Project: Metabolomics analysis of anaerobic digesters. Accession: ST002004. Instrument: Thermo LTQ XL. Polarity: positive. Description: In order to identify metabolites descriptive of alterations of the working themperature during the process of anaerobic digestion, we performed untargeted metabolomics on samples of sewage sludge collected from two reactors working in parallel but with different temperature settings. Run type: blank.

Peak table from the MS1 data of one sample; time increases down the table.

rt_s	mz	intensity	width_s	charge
883	142.034	6.0e3	8	-
884	474.974	4.0e4	34	-
884	277.477	2.8e4	26	-
884	139.999	1.9e4	13	-
884	243.287	1.5e4	14	-
884	419.276	1.2e4	35	-
884	358.368	1.1e4	19	-
884	257.976	9.0e3	10	-
884	237.969	7.3e3	8	-
885	201.026	2.9e5	83	-
885	316.001	6.7e4	65	-
885	146.094	2.3e4	4	-
885	200.036	1.4e4	7	-
885	86.517	1.3e4	15	-
885	268.103	1.2e4	55	-
885	218.974	9.5e3	5	-
885	391.225	8.4e3	12	-
885	83.060	6.6e3	6	-
886	354.941	1.2e5	107	-
886	98.975	7.1e4	8	-
886	158.983	2.1e4	20	-
886	320.978	1.6e4	21	-
886	151.096	1.3e4	38	-
886	167.110	1.3e4	28	-
886	98.000	1.1e4	14	-
887	88.075	1.0e5	36	-
887	369.507	9.0e3	12	-
887	418.947	6.5e3	6	-
888	377.007	5.1e4	40	-
888	200.031	2.6e4	42	-
888	572.942	2.3e4	20	-
888	59.061	2.0e4	7	-
888	139.987	1.3e4	20	-
888	455.350	1.2e4	7	-
888	299.987	1.2e4	27	-
888	324.061	1.0e4	12	-
888	436.254	1.0e4	17	-
888	365.970	1.0e4	14	-
889	414.953	9.2e4	44	-
889	241.049	6.0e4	63	-
889	163.132	9.3e3	25	-
889	317.004	8.4e3	9	-
889	162.005	8.4e3	5	-
889	164.093	7.9e3	5	-
889	77.004	7.5e3	8	-
889	204.015	7.2e4	89	-
889	98.975	4.5e4	5	-
889	278.054	9.0e3	11	-
890	356.472	3.5e4	12	-
890	298.994	2.7e4	50	-
890	202.019	2.6e4	39	-
890	81.520	2.3e4	24	-
890	326.067	2.1e4	6	-
890	223.010	1.8e4	6	-
890	512.929	1.6e4	13	-
890	365.478	1.5e4	12	-
890	109.076	1.1e4	14	-
890	218.038	1.0e4	8	-
890	198.483	9.1e3	10	-
890	124.087	9.0e3	9	-
890	503.376	7.7e3	13	-
890	499.373	7.3e3	10	-
890	72.879	6.3e3	8	-
891	164.107	8.2e4	8	-
891	358.012	3.2e4	34	-
891	455.347	1.7e4	20	-
892	191.022	2.0e4	33	-
892	102.033	1.8e4	7	-
892	107.031	1.6e4	33	-
892	222.026	1.6e4	36	-
892	157.996	1.2e4	11	-
892	330.336	1.1e4	23	-
893	255.989	3.1e4	31	-
893	200.036	1.5e4	12	-
893	256.945	1.5e4	21	-
893	286.120	1.2e4	8	-
893	60.045	1.1e4	11	-
893	220.038	8.5e3	5	-
893	232.929	8.4e3	12	-
894	220.021	4.2e4	85	-
894	185.021	1.3e4	18	-
894	212.087	8.5e3	28	-
894	321.131	7.4e3	17	-
895	218.996	4.8e4	41	-
895	192.052	1.5e4	14	-
895	207.488	9.6e3	24	-
895	202.056	9.4e3	18	-
895	279.038	9.0e3	6	-
896	180.978	4.5e4	118	-
896	338.967	2.4e4	58	-
896	301.984	1.6e4	25	-
896	419.276	1.4e4	28	-
896	158.988	1.4e4	13	-
896	376.986	9.3e3	8	-
896	155.154	8.9e3	28	-
897	182.031	3.8e4	69	-
897	81.988	3.4e4	6	-
898	256.973	1.3e5	145	-
898	98.975	6.9e4	10	-
898	217.049	5.8e4	79	-
898	164.120	2.1e4	34	-
898	118.086	1.6e4	12	-
898	114.091	1.5e4	11	-
898	139.990	1.3e4	30	-
898	274.274	1.1e4	12	-
898	114.893	6.2e3	16	-
899	164.106	7.9e4	6	-
899	262.042	1.5e4	27	-
899	200.008	1.2e4	14	-
899	463.302	1.2e4	84	-
899	356.939	9.4e3	41	-
900	256.952	2.7e4	18	-
900	200.030	2.7e4	8	-
900	81.520	2.4e4	8	-
900	158.001	1.0e4	22	-
900	391.224	1.0e4	9	-
900	181.031	9.6e3	16	-
901	158.985	3.0e4	10	-
901	90.525	2.3e4	24	-
901	256.948	2.0e4	31	-
901	480.279	1.6e4	34	-
901	258.971	1.2e4	5	-
901	307.990	9.9e3	7	-
901	200.063	9.7e3	22	-
902	260.044	1.9e5	97	1
902	77.071	2.5e4	15	-
902	611.354	1.7e4	39	-
902	305.087	1.2e4	8	-
902	286.106	1.1e4	9	-
902	325.069	9.2e3	10	-
902	257.977	8.4e3	6	-
903	165.109	2.8e5	12	-
903	317.989	2.8e4	59	1
903	200.042	2.5e4	5	-
903	199.982	1.6e4	19	-
903	201.020	1.4e4	9	-
903	411.322	1.0e4	29	-
903	306.996	7.3e3	6	-
904	259.060	1.5e4	15	-
904	200.945	1.1e4	16	-
905	290.512	1.3e4	7	-
905	153.090	1.1e4	43	-
905	307.488	3.5e4	19	-
906	98.975	5.6e4	7	-
906	391.284	1.1e4	4	-
906	140.004	1.1e4	7	-
907	192.053	1.5e4	4	-
908	223.010	1.8e4	54	-
908	200.033	1.6e4	10	-
908	228.493	1.4e4	15	-
908	158.981	1.4e4	25	-
908	302.305	1.3e4	38	-
908	288.117	9.5e3	19	-
909	222.005	1.8e4	51	-
909	193.143	9.0e3	17	-
909	208.013	8.3e3	8	-
909	507.329	7.7e3	6	-
910	164.140	1.6e4	30	-
910	386.483	1.0e4	15	-
910	260.957	1.0e4	15	-
910	232.929	9.7e3	8	-
910	378.321	8.7e3	9	-
911	268.097	2.8e4	5	-
911	228.001	2.2e4	4	-
911	208.557	1.9e4	49	-
911	191.022	1.7e4	44	-
911	277.105	1.3e4	7	-
911	185.021	1.1e4	16	-
912	200.012	1.8e4	20	-
912	278.955	1.8e4	24	-
912	200.032	1.7e4	48	-
912	183.061	1.4e4	6	-
912	243.287	1.3e4	20	-
912	326.067	1.3e4	27	-
912	391.224	1.0e4	8	-
912	436.253	1.0e4	13	-
912	86.517	8.0e3	6	-
913	117.113	1.7e4	34	-
913	365.477	7.9e3	6	-
913	296.927	6.5e3	9	-
914	287.116	8.6e4	35	-
914	102.033	1.3e4	25	-
914	201.020	1.2e4	15	-
914	232.929	1.2e4	10	-
914	257.977	1.1e4	25	-
914	355.944	1.1e4	11	-
914	321.131	1.0e4	8	-
914	221.022	9.6e3	8	-
915	240.999	2.3e4	89	-
915	139.992	1.6e4	5	-
915	330.897	1.5e4	26	-
915	256.939	1.3e4	27	-
915	157.977	5.9e3	8	-
916	197.955	1.8e4	20	-
916	162.989	1.5e4	17	-
916	164.125	1.0e4	9	-
918	256.952	2.2e4	7	-
918	365.969	8.1e3	6	-
919	200.018	5.0e4	19	-
919	200.018	4.1e4	28	-
919	306.263	1.6e4	8	-
919	219.012	1.1e4	5	-
919	365.477	1.1e4	6	-
919	219.012	1.1e4	28	-
919	109.075	7.7e3	10	-
920	435.250	2.9e4	125	-
920	90.525	1.5e4	26	-
920	124.086	1.3e4	26	-
920	356.939	1.3e4	9	-
920	507.328	1.1e4	22	-
920	330.336	9.7e3	6	-
920	72.879	7.6e3	25	-
921	166.116	9.3e3	8	-
922	98.975	6.3e4	20	-
922	112.896	1.8e4	17	-
923	164.119	2.3e4	28	-
923	143.994	1.5e4	15	-
923	192.544	1.1e4	12	-
924	183.061	1.3e4	40	-
924	267.172	9.4e3	20	-
925	213.934	2.1e4	58	-
925	112.895	1.9e4	12	-
925	177.007	1.6e4	4	-
925	146.095	1.2e4	5	-
925	228.001	1.1e4	39	-
925	302.304	8.0e3	9	-
925	193.142	7.9e3	10	-
926	228.493	1.8e4	9	-
926	463.302	1.5e4	11	-
926	198.483	1.2e4	5	-
926	452.918	1.2e4	13	-
926	286.107	1.0e4	5	-
926	168.122	8.2e3	9	-
926	157.997	8.1e3	4	-
926	233.078	7.1e3	13	-
927	256.949	1.8e4	20	-
927	81.520	1.6e4	12	-
928	165.109	2.7e5	29	-
928	120.966	2.2e4	55	-
928	207.488	1.0e4	18	-
928	172.907	1.0e4	16	-
928	512.929	1.0e4	27	-
928	146.093	2.2e4	16	-
928	262.042	1.0e4	20	-
928	200.945	9.7e3	9	-
928	590.425	9.5e3	35	-
929	81.987	5.8e4	45	-
929	355.945	1.1e4	8	-
929	330.336	1.0e4	33	-
929	82.970	6.3e3	6	-
930	164.117	2.3e4	13	-
930	118.086	2.3e4	40	-
930	320.523	1.4e4	15	-
930	335.958	1.0e4	7	-
930	356.939	8.4e3	9	-
931	200.019	5.8e4	10	-
931	200.027	5.4e4	20	-
931	120.966	1.6e4	16	-
931	219.014	1.3e4	9	-
931	139.991	1.2e4	9	-
931	306.263	1.0e4	12	-
931	499.372	9.6e3	17	-
932	325.072	2.3e4	20	-
932	298.994	2.3e4	12	-
932	166.114	2.1e4	20	-
932	165.050	1.3e4	21	-
932	286.106	8.9e3	8	-
932	131.162	8.6e3	12	-
932	273.946	7.4e3	6	-
933	166.106	1.4e5	86	-
933	178.125	3.1e4	24	-
933	77.071	2.3e4	50	-
933	414.322	1.5e4	9	-
933	419.276	1.4e4	30	-
933	302.305	7.7e3	7	-
934	208.557	1.1e4	9	-
935	141.005	2.7e4	43	-
935	157.997	9.5e3	19	-
936	64.015	1.4e5	6	-
936	200.008	8.5e3	7	-
936	212.086	7.2e3	5	-
936	193.144	8.3e3	4	-
937	378.321	7.5e3	9	-
938	98.975	5.1e4	5	-
938	455.349	1.3e4	10	-
938	83.060	9.4e3	17	-
939	158.985	1.9e4	10	-
939	277.104	1.3e4	18	-
939	168.122	8.0e3	15	-
939	279.038	6.9e3	8	-
939	56.049	5.4e3	7	-
940	256.948	1.6e4	4	-
940	288.117	1.5e4	4	-
940	158.002	7.5e3	18	-
941	164.106	5.0e4	6	-
941	114.091	1.7e4	12	-
941	262.042	1.3e4	8	-
942	228.493	9.0e3	6	-
943	64.015	1.8e5	13	-
943	146.099	1.1e4	15	-
944	130.158	1.1e5	169	-
944	321.131	1.0e4	23	-
944	118.086	2.9e4	47	-
944	146.094	1.7e4	12	-
944	124.086	8.7e3	12	-
944	59.066	8.5e3	23	-
944	181.978	6.2e3	9	-
946	202.056	7.0e3	6	-
947	158.012	2.5e5	12	-
947	112.895	2.4e4	35	-
947	81.520	1.7e4	20	-
947	114.091	1.6e4	30	-
947	139.987	8.1e3	18	-
947	242.053	6.9e3	10	-
948	207.159	1.0e4	9	-
948	194.710	8.7e3	23	-
949	178.125	2.8e4	60	-
949	568.331	1.2e4	20	-
949	60.057	1.2e4	31	-
949	193.143	6.8e3	10	-
950	287.116	8.8e4	63	-
950	294.929	5.3e4	146	-
950	286.118	2.4e4	12	-
950	256.951	1.9e4	15	-
950	325.072	1.7e4	12	-
950	90.525	1.5e4	18	-
950	232.928	1.4e4	20	-
950	268.102	1.0e4	43	-
950	100.112	8.7e3	8	-
951	274.274	1.0e4	29	-
952	74.096	1.3e5	69	-
952	158.000	1.1e4	58	-
952	365.157	8.5e3	5	-
952	218.974	7.9e3	11	-
952	165.050	7.7e3	13	-
953	102.033	1.4e4	9	-
953	109.076	7.1e3	15	-
953	199.982	6.8e3	6	-
953	98.000	7.6e3	13	-
954	139.991	1.1e4	25	-
954	411.321	1.0e4	57	-
955	164.113	7.0e4	21	-
955	306.263	1.0e4	32	-
955	289.113	5.8e3	7	-
956	158.985	2.1e4	13	-
956	192.052	7.2e3	8	-
957	165.109	2.2e5	12	1
957	136.940	1.7e5	48	-
957	98.975	3.8e4	12	-
957	158.987	1.3e4	7	-
957	157.999	8.3e3	8	-
958	222.026	8.7e3	28	-
959	153.090	1.4e4	20	-
959	191.022	1.2e4	19	-
959	199.941	6.0e3	12	-
960	317.989	1.9e4	30	-
960	208.557	1.0e4	4	-
960	286.121	8.3e3	5	-
960	164.094	7.5e3	13	-
961	207.159	9.4e3	31	-
961	286.483	7.2e3	12	-
961	158.984	2.3e4	12	-
961	151.096	1.5e4	29	-
961	185.021	9.5e3	7	-
961	164.124	9.0e3	7	-
961	267.171	8.4e3	10	-
961	82.970	7.5e3	20	-
961	302.305	7.4e3	18	-
961	202.056	7.0e3	5	-
962	98.975	3.4e4	10	-
962	512.929	1.0e4	20	-
962	257.967	1.0e4	19	-
962	223.005	7.9e3	6	-
963	168.122	1.0e4	31	-
963	233.078	6.8e3	12	-
964	358.368	9.4e3	29	-
964	114.892	9.3e3	13	-
964	503.375	8.8e3	17	-
964	167.110	8.4e3	16	-
965	88.075	1.0e5	74	-
965	164.107	7.8e4	4	-
965	200.027	3.6e4	37	-
965	117.113	1.6e4	13	-
965	114.091	1.5e4	17	-
965	155.154	1.3e4	32	-
965	150.094	1.3e4	34	-
965	277.105	1.0e4	24	-
965	507.328	1.0e4	44	-
965	146.099	9.3e3	12	-
965	195.122	9.0e3	9	-
965	157.997	8.9e3	17	-
965	200.105	8.1e3	22	-
966	165.109	1.9e5	8	-
966	296.927	1.1e4	6	-
966	83.060	7.9e3	5	-
967	199.001	1.5e4	32	-
967	326.067	1.3e4	38	-
967	167.964	8.6e3	8	-
967	162.989	7.9e3	6	-
967	356.939	7.7e3	11	-
